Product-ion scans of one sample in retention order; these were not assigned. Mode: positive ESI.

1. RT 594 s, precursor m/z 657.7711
**large** 657.777
**medium** 81.030; 117.092; 158.964; 184.891; 226.950; 352.893; 409.273; 654.374; 655.413

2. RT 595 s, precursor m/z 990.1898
**large** 988.677; 990.187
**medium** 158.964; 226.951; 960.157; 987.210
**small** 362.922; 959.643; 960.658; 988.202

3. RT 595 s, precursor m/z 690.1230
**large** 667.452; 667.787; 668.133
**medium** 226.953; 666.786; 667.118; 668.434; 668.467; 686.444; 687.446

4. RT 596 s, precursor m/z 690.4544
**large** 667.455; 667.787; 668.125
**medium** 216.919; 420.883; 666.792; 667.113; 667.873; 668.464; 686.800

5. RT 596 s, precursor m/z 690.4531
**large** 667.457; 667.790; 668.125
**medium** 216.921; 226.951; 667.121; 668.460; 668.799; 686.804; 687.453

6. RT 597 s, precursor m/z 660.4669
**large** 81.032; 226.950; 657.444; 657.774; 658.104; 658.448
**medium** 99.080; 247.834; 267.177; 438.293

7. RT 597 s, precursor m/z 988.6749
**large** 988.668
**medium** 226.950; 311.009; 362.922; 960.666; 965.640; 981.745; 986.691
**small** 158.965; 621.412

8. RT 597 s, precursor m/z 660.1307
**large** 117.091; 158.966; 226.953; 247.828; 389.251; 496.342; 657.451; 657.769; 658.111
**medium** 215.145

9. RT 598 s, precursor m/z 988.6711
**large** 988.665
**medium** 158.967; 226.952; 447.306; 965.675; 966.174; 966.656; 986.184; 986.692
**small** 969.680

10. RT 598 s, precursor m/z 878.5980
**large** 226.954; 878.601
**medium** 158.967; 200.956; 362.931; 844.056; 856.100; 860.246; 874.603; 876.154

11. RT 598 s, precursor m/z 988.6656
**large** 988.666
**medium** 226.952; 621.420; 965.659; 966.175; 986.692
**small** 362.932; 853.583; 966.666; 986.165

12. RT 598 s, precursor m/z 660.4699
**large** 117.091; 267.178; 657.440; 657.776; 658.106
**medium** 247.831; 345.234; 389.261; 409.269; 447.290

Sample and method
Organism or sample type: Homo sapiens
Acquired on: maXis
Material: feces
Dataset: Danone fermentation study
